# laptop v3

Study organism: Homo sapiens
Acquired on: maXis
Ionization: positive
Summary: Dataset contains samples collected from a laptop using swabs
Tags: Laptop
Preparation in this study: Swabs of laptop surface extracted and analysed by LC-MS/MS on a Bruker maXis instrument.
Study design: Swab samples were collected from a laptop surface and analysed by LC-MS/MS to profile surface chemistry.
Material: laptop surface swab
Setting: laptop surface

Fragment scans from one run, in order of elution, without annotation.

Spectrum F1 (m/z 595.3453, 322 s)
595.341 999
593.337 439
337.103 435
137.097 263
409.219 254
455.232 219
307.189 187
323.188 175
221.053 174
123.084 172
275.127 172
203.106 162
349.202 162
335.175 161

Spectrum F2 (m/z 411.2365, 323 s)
411.234 999
133.102 136
171.114 110
131.079 84
179.117 84
201.966 84
395.248 84
201.046 82
296.294 81
127.072 80
211.064 80
219.819 80
151.051 78
405.133 77

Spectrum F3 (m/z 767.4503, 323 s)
765.440 999
227.127 733
381.220 471
579.333 431
411.230 428
749.428 402
143.084 358
533.303 352
581.355 352
141.091 318
437.207 318
763.422 315
193.112 305
135.086 299

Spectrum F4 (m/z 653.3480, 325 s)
653.355 999
339.249 821
337.108 794
651.378 501
125.095 350
609.362 323
651.437 312
107.084 307
283.138 267
633.399 264
159.118 256
297.181 242
329.190 242
148.903 237

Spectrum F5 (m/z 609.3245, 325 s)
609.333 999
607.347 445
393.226 265
339.249 263
249.111 261
421.223 243
267.155 237
176.111 230
291.154 224
109.098 219
189.134 211
125.099 204
337.104 198
207.115 187

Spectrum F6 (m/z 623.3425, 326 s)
623.341 999
435.231 289
437.217 262
621.365 247
209.116 215
621.400 211
620.377 197
227.130 185
621.339 152
211.093 135
210.122 117
267.159 115
193.122 94
249.151 93

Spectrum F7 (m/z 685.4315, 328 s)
685.429 999
683.391 184
227.128 149
511.335 147
497.302 121
207.102 88
313.183 87
159.080 85
317.169 84
403.246 83
329.172 79
105.070 78
231.136 78
226.133 74

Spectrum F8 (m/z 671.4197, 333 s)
171.105 999
131.085 735
365.132 671
669.395 621
509.338 616
121.103 586
363.235 552
209.100 537
205.124 517
187.107 512
109.102 507
161.096 502
233.122 497
403.198 492

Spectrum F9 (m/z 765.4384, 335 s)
765.439 999
577.330 253
763.416 221
763.464 170
761.418 147
455.223 139
227.125 134
459.256 133
579.349 131
125.097 128
578.316 124
459.245 121
353.233 119
603.332 118

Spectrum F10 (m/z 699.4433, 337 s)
699.440 999
293.207 400
227.132 396
697.427 376
171.101 309
696.417 261
257.148 253
119.088 229
125.097 227
111.088 220
155.103 217
211.102 208
294.195 208
449.302 208

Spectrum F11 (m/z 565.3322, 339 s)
563.349 999
403.243 222
562.334 219
307.091 214
221.116 190
545.328 190
153.093 159
107.082 155
294.220 155
267.092 145
135.118 144
267.154 141
281.172 129
447.271 128

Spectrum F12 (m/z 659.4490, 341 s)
485.289 999
173.096 838
255.175 828
255.129 787
147.080 696
133.100 681
171.105 616
211.102 596
547.352 585
149.095 555
419.225 550
175.108 535
107.090 530
135.077 530

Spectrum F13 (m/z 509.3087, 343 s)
509.313 999
507.311 312
377.200 236
225.108 227
145.105 213
337.204 210
119.081 186
157.102 175
191.108 175
201.049 172
295.234 169
482.304 169
125.061 166
271.151 166

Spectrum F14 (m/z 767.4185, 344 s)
767.418 999
765.435 219
211.092 193
579.323 191
173.092 171
423.279 156
437.217 153
581.368 151
764.430 148
367.209 128
163.077 122
353.199 122
365.140 119
481.257 119

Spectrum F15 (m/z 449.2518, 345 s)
449.249 999
249.110 220
333.195 211
307.161 209
447.263 209
207.128 175
247.162 161
181.082 156
78.895 153
173.097 153
183.114 153
121.103 150
123.044 150
234.079 150

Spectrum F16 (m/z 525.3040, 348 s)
525.305 999
523.327 160
121.100 127
149.132 116
522.307 78
307.226 73
119.082 72
133.081 69
106.077 68
127.039 68
171.098 68
211.162 67
285.097 67
97.071 65

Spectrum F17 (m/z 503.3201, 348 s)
227.124 999
125.094 892
315.215 807
501.302 728
311.261 649
161.095 635
111.081 621
147.120 614
231.124 592
461.302 578
171.107 542
467.341 507
107.081 478
108.093 450

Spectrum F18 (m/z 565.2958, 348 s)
565.296 999
563.352 816
379.206 523
377.195 396
291.186 315
365.136 298
211.097 264
562.353 252
437.215 230
281.132 225
293.205 225
107.087 220
125.096 210
227.129 208

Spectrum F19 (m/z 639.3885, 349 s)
365.136 999
366.139 655
637.369 424
639.398 344
173.105 279
621.338 253
148.080 218
237.162 218
147.119 206
161.095 203
181.109 198
377.217 196
606.367 196
197.093 191

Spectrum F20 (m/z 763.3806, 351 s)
421.234 999
422.238 204
321.144 199
365.140 134
146.983 101
221.057 69
366.139 39
423.243 34
322.148 31

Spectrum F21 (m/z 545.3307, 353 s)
365.141 999
213.113 973
227.127 953
401.213 640
171.101 635
371.238 625
357.227 594
137.095 507
543.325 502
529.333 435
383.214 430
366.142 425
125.097 420
139.070 420

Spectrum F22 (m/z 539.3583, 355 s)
539.356 999
537.336 283
295.223 235
537.290 179
184.077 170
271.157 153
227.133 149
162.053 123
523.384 119
265.208 117
96.887 116
237.213 116
143.087 114
485.292 114

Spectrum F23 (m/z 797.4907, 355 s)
313.275 999
217.141 394
365.134 327
455.370 280
539.394 249
366.149 246
125.092 244
795.432 215
314.273 208
163.112 206
453.322 193
795.514 187
453.288 184
227.128 179

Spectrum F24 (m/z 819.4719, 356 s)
819.464 999
365.139 494
227.129 431
313.274 420
245.134 375
817.505 354
125.094 352
563.226 326
817.465 301
483.371 298
184.071 290
477.285 270
475.257 250
481.335 250

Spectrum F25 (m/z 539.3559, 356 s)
539.356 999
537.347 239
109.102 146
197.074 124
267.155 115
132.087 109
263.183 76
224.085 73
276.226 72
291.237 71
152.084 69
153.090 68
135.119 67
177.165 65

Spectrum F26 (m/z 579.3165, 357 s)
579.319 999
577.332 483
576.323 380
577.380 300
209.078 272
393.230 177
576.373 170
435.197 168
392.228 156
391.206 140
171.104 112
149.097 96
166.065 93
366.133 81

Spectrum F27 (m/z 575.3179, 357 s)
575.315 999
391.210 381
331.188 231
365.139 183
573.327 152
393.218 147
171.100 113
209.078 113
573.401 101
177.088 93
125.099 91
332.193 90
191.103 83
263.162 82

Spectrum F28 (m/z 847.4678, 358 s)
847.465 999
591.224 236
659.363 138
347.092 134
685.411 115
429.172 103
592.233 102
243.085 65
227.128 60
497.308 58
845.510 55
183.065 51
430.182 43
503.287 41

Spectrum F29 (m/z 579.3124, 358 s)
579.317 999
577.336 518
209.082 294
391.208 275
576.315 238
435.189 226
393.225 200
576.372 176
195.107 158
436.206 155
267.157 148
365.139 145
421.248 132
225.078 130

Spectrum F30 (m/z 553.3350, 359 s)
553.331 999
165.091 673
171.100 310
227.128 307
291.195 296
387.233 269
393.218 269
365.225 259
409.221 251
211.094 227
299.151 223
551.351 209
410.235 195
179.114 187

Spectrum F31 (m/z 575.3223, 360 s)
575.318 999
391.211 579
301.145 489
125.093 402
573.398 360
153.094 333
227.128 296
261.104 296
573.323 278
461.260 259
171.102 243
259.172 211
191.108 198
433.227 198

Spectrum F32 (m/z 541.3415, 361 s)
539.356 999
267.159 903
541.342 872
261.110 869
538.349 349
303.155 257
177.128 246
151.110 226
179.116 222
156.102 198
171.106 195
195.105 195
205.050 195
497.337 195

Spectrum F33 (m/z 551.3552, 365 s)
551.354 999
199.091 67
549.338 64
465.240 58
339.260 52
548.375 48
177.112 40
107.084 37
141.049 35
227.125 35
215.086 32
173.102 31
191.104 31
262.166 29

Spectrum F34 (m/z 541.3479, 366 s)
541.345 999
539.353 209
538.346 72
227.127 32
149.090 32
203.181 26
403.233 25
249.149 25
329.265 24
153.091 23
383.242 22
537.353 22
209.116 22
171.101 22

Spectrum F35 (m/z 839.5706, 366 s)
839.569 999
837.509 71
837.549 69
837.460 43
245.151 32
125.106 31
184.078 30
350.167 30
125.092 29
175.080 27
567.322 27
414.310 26
521.294 26
543.313 26

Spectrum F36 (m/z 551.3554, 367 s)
551.355 999
549.334 160
549.374 129
548.374 118
353.184 112
519.840 99
193.120 94
211.096 90
127.036 89
179.104 89
147.115 83
465.254 82
548.833 82
245.139 79

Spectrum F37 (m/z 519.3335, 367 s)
519.332 999
481.350 119
227.127 113
245.140 67
517.317 67
125.096 48
517.373 48
171.104 45
311.255 45
482.354 36
498.352 30
228.132 25
131.084 24
153.097 23

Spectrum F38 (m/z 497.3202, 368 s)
497.320 999
125.096 55
495.324 54
319.231 41
179.112 39
109.103 34
227.124 32
494.348 29
175.115 28
123.076 28
177.111 27
205.121 27
217.159 26
457.275 25

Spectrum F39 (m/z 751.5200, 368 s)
751.516 999
749.443 33
457.285 23
748.421 22
147.075 19
227.132 19
435.212 19
205.124 18
121.094 17
421.217 16
748.467 16
209.076 16
379.155 16
559.312 16

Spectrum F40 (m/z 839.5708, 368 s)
839.569 999
837.485 41
837.471 39
837.515 38
837.525 37
117.069 30
509.321 27
497.247 26
165.085 25
238.085 25
494.337 25
546.355 24
268.141 23
514.290 23

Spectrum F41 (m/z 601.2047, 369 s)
601.205 999
233.078 444
381.096 293
479.171 153
382.098 109
105.033 82
599.348 52
480.166 40
149.059 38
261.111 37
135.084 36
421.126 36
293.201 31
336.266 31

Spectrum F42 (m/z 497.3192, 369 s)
497.319 999
217.151 29
495.333 27
171.100 25
245.143 22
163.116 18
279.187 17
209.108 17
231.141 17
227.130 16
111.081 16
468.974 16
279.122 16
380.221 15

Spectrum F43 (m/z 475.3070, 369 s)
475.307 999
473.335 50
173.090 33
473.303 27
185.125 22
429.342 21
472.311 21
334.012 19
245.078 19
459.345 19
473.295 19
472.822 18
113.848 18
105.069 17

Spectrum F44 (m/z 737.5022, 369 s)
737.503 999
735.437 148
155.105 87
125.094 81
227.131 72
109.099 70
551.341 66
211.123 52
161.095 52
441.260 49
547.372 48
723.453 47
351.174 46
551.394 46

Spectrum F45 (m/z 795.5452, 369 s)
795.544 999
217.118 27
793.477 26
263.195 24
193.124 23
237.107 21
423.301 20
207.105 20
208.102 20
95.082 19
417.220 19
107.083 18
334.208 18
365.258 18

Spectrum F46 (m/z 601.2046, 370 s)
601.204 999
233.078 394
381.095 311
479.167 197
480.176 101
382.100 68
421.123 59
105.036 56
599.373 50
234.082 39
235.088 37
261.109 37
135.114 32
157.026 31

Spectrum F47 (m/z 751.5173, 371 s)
751.517 999
749.457 61
747.433 20
218.107 18
565.377 18
748.442 18
151.109 18
521.357 18
563.338 17
227.127 17
307.181 16
223.095 15
547.367 14
138.138 13

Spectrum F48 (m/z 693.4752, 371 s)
693.471 999
184.073 267
124.998 117
171.110 108
511.330 88
690.391 77
195.066 76
691.405 73
235.127 69
374.246 69
321.232 67
505.326 66
675.400 62
147.113 61

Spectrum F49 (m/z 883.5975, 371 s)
883.598 999
881.510 51
227.128 28
125.056 25
189.168 24
880.542 24
245.149 23
881.562 23
879.529 23
317.172 23
187.104 22
483.292 21
351.207 18
369.234 18

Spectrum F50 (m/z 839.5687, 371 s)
839.568 999
227.128 25
837.516 22
836.519 15
335.202 14
355.277 13
291.198 13
181.129 12
109.103 12
125.093 12
303.168 12
327.283 12
117.066 12
563.279 11

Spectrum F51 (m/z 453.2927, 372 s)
453.292 999
451.307 51
109.104 40
221.180 34
450.289 31
150.114 29
375.344 28
251.804 26
197.115 24
261.214 24
289.924 24
127.132 23
135.086 23
205.120 23

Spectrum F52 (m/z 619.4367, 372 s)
619.440 999
617.402 18
617.376 17
517.307 16
175.112 15
617.414 14
107.087 14
143.086 13
411.283 13
319.236 12
331.192 12
347.215 11
617.365 11
304.195 11

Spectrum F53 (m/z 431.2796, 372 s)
431.281 999
429.316 110
428.272 66
411.355 56
159.117 51
107.084 50
415.234 43
313.259 43
319.305 38
304.151 35
311.291 35
173.127 34
78.099 34
177.822 33

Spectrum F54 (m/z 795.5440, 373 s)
795.544 999
793.494 21
793.457 10
191.100 8
206.124 7
283.018 7
634.350 7
133.100 7
393.238 7
417.326 7
125.092 6
305.183 6
369.252 6
273.146 6

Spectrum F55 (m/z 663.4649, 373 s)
663.464 999
184.075 71
661.397 53
660.404 17
545.317 16
335.222 15
377.225 15
157.094 14
489.297 13
547.353 13
189.128 12
643.402 12
419.236 12
321.250 11

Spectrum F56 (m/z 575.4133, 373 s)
575.412 999
573.388 35
196.098 16
363.240 13
391.199 13
468.341 13
149.058 12
428.847 11
573.313 11
162.132 10
542.859 10
155.938 10
170.127 10
89.960 10

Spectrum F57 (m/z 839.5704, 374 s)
839.569 999
837.521 40
184.078 28
541.306 21
837.465 19
107.083 19
245.141 17
227.119 17
836.555 17
437.211 17
179.110 16
836.439 16
467.309 16
309.170 15

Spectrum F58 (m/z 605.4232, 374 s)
605.424 999
603.381 218
567.324 193
293.181 105
249.140 95
365.131 84
418.228 84
433.318 84
469.237 83
309.173 80
363.247 80
205.126 77
175.117 75
99.042 74

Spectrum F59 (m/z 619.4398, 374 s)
619.439 999
617.367 22
322.244 21
617.414 20
321.241 20
147.113 15
194.127 15
193.129 14
575.323 14
319.218 13
155.056 13
215.145 13
105.069 12
205.138 12

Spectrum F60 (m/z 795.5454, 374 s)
795.544 999
793.477 21
792.485 15
677.356 10
227.132 10
163.105 10
333.228 9
184.071 9
205.147 9
346.227 8
221.139 8
239.142 8
279.182 8
365.194 8

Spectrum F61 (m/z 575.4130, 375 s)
575.413 999
573.385 36
293.181 21
573.337 19
337.200 19
223.145 19
335.218 15
457.254 14
191.109 13
379.179 13
206.087 12
234.131 12
297.216 12
107.097 12

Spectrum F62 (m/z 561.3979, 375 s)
561.398 999
559.314 134
185.091 85
191.181 78
351.206 78
123.113 69
443.234 64
265.107 63
319.215 63
331.191 62
249.150 59
543.364 57
559.378 55
99.077 53

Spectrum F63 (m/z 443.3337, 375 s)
443.334 999
441.318 109
130.079 79
131.084 75
105.072 72
145.099 72
175.108 62
315.234 62
109.011 51
109.098 51
140.120 51
97.069 49
146.085 49
163.159 49

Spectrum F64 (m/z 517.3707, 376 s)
517.371 999
474.277 56
133.100 53
171.082 48
515.374 46
166.075 46
149.053 44
515.288 42
227.129 41
158.091 39
323.231 39
440.321 39
392.848 37
215.192 37

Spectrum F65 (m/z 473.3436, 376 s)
473.346 999
261.191 27
173.141 27
187.155 25
171.116 22
103.062 19
290.206 19
175.183 18
240.049 18
255.217 18
109.095 18
139.067 18
311.257 18
343.420 18

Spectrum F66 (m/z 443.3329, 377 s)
443.333 999
165.089 42
159.116 33
141.006 32
157.108 32
441.317 32
147.113 31
117.076 31
193.141 31
107.092 29
97.065 28
305.183 28
319.296 27
214.172 27

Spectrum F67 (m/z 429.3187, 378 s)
429.317 999
123.082 21
199.100 20
229.146 20
369.163 20
147.098 19
119.090 19
131.088 19
355.291 19
179.110 18
251.173 18
412.268 18
227.146 17
391.942 17

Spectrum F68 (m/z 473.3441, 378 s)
473.344 999
107.085 108
199.147 100
157.099 95
399.350 81
119.089 80
341.140 76
165.126 74
375.687 74
117.071 72
411.392 72
447.261 71
145.102 70
160.082 70

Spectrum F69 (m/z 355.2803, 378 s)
355.282 999
197.085 184
145.099 157
206.167 129
174.985 119
251.075 119
353.188 117
106.996 114
124.938 112
185.781 109
109.100 107
119.017 107
181.141 104
213.155 104

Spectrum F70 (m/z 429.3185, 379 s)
429.316 999
203.013 82
243.177 81
179.089 78
141.075 76
413.181 75
125.027 72
327.193 72
231.180 71
239.178 71
109.098 69
135.113 69
184.081 69
201.173 69

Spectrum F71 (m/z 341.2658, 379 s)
341.264 999
105.035 140
163.074 112
94.074 86
88.867 83
216.097 82
266.226 78
147.111 75
185.007 74
129.070 72
177.022 72
177.083 71
149.136 68
227.057 68

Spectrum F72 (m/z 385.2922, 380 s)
385.292 999
261.060 106
205.129 105
145.018 99
207.041 94
344.224 92
111.043 89
98.059 85
184.991 84
379.164 80
213.079 78
252.236 78
317.310 78
154.057 77

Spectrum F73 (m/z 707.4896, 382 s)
707.493 999
325.198 22
705.436 19
184.071 18
704.444 11
125.096 9
321.230 9
119.087 9
407.272 8
121.102 8
189.127 8
491.284 7
292.183 7
405.298 7

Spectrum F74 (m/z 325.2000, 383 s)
325.196 999
269.136 161
238.088 113
94.000 96
266.034 96
175.112 94
290.260 94
195.030 90
216.182 86
303.872 86
130.082 81
152.101 79
98.971 75
80.983 73

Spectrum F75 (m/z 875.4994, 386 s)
875.497 999
713.437 245
687.398 221
429.174 212
873.575 185
873.500 155
591.224 141
145.099 133
347.109 119
873.558 116
405.149 110
149.091 109
505.302 108
227.129 107

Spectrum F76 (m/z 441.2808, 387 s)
441.279 999
133.100 87
225.913 64
171.997 62
131.086 59
229.086 55
435.930 54
431.173 53
221.234 52
421.283 51
161.133 50
183.175 50
125.098 50
437.338 50

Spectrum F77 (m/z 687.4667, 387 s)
227.127 999
171.100 766
481.357 529
125.096 525
397.225 462
687.476 308
415.232 258
107.084 241
172.105 238
482.361 238
228.134 214
685.406 213
416.241 200
652.449 196

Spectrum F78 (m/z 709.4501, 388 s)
707.492 999
709.451 565
521.350 205
171.102 88
437.213 80
707.586 79
227.130 72
225.111 63
211.098 61
365.133 55
691.412 51
706.458 50
383.189 50
109.103 49

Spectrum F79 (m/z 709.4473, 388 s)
707.489 999
709.450 625
125.095 116
521.339 75
227.130 68
522.323 67
415.227 65
97.102 63
437.212 61
337.196 58
211.095 57
184.074 56
499.281 56
121.099 55

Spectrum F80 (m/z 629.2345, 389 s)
629.233 999
409.122 494
317.169 248
147.084 237
507.199 231
185.148 195
261.111 184
185.055 173
175.116 171
627.425 169
242.136 163
193.121 160
151.109 156
110.106 150

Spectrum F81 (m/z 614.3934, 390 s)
614.391 999
612.364 117
311.257 115
184.073 80
581.402 76
325.202 75
377.231 74
301.171 70
365.137 66
61.073 63
113.099 56
465.215 56
612.405 56
425.345 55

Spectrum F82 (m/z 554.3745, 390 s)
554.370 999
551.337 550
552.343 469
171.102 111
227.128 88
177.112 81
151.117 79
491.299 72
217.133 64
221.145 64
515.360 64
279.106 63
207.098 62
121.077 59

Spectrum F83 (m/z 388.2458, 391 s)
388.245 999
276.122 561
118.061 279
176.105 252
122.102 227
216.097 189
105.070 186
163.151 161
121.099 159
133.088 150
163.037 150
154.099 148
247.146 145
249.151 142

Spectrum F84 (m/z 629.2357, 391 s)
629.232 999
261.109 679
409.126 315
410.128 154
262.110 129
388.240 105
627.408 97
267.155 92
507.195 86
105.033 81
189.022 74
592.881 73
105.036 72
389.242 71

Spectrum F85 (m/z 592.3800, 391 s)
592.381 999
551.332 253
552.333 239
589.387 239
590.383 111
553.350 100
237.189 61
519.301 59
233.118 55
279.167 48
413.359 48
109.100 45
388.249 44
389.258 44

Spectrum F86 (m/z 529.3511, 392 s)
191.181 999
529.358 812
451.317 615
201.166 565
231.125 505
147.115 489
121.102 478
157.101 472
249.148 467
527.342 467
183.128 428
163.074 406
187.113 406
512.357 395

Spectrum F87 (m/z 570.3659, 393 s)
570.364 999
567.376 107
568.384 94
195.099 40
429.270 40
395.234 39
147.082 36
155.106 35
267.136 35
526.381 34
527.337 34
123.102 33
283.164 32
408.256 32

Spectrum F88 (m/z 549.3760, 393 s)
549.368 999
547.359 911
227.127 253
247.118 157
546.383 155
431.255 134
489.382 130
171.044 121
291.243 121
377.230 121
425.370 121
209.110 117
347.259 115
125.095 113

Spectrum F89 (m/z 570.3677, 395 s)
570.367 999
567.381 870
568.385 577
568.356 452
325.214 320
568.369 290
364.241 275
363.255 272
409.330 272
111.085 220
219.139 220
387.272 220
568.824 209
283.150 202

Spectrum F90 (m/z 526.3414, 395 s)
526.339 999
523.386 67
209.115 52
523.345 44
121.103 37
313.279 36
233.115 34
343.222 34
135.117 32
227.131 31
491.373 30
524.330 30
524.378 29
469.376 27

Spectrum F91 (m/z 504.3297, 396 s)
504.328 999
501.341 58
233.112 49
293.210 48
234.123 36
336.236 34
502.368 32
501.374 30
502.313 26
175.146 25
191.099 25
485.357 24
177.110 24
296.226 24
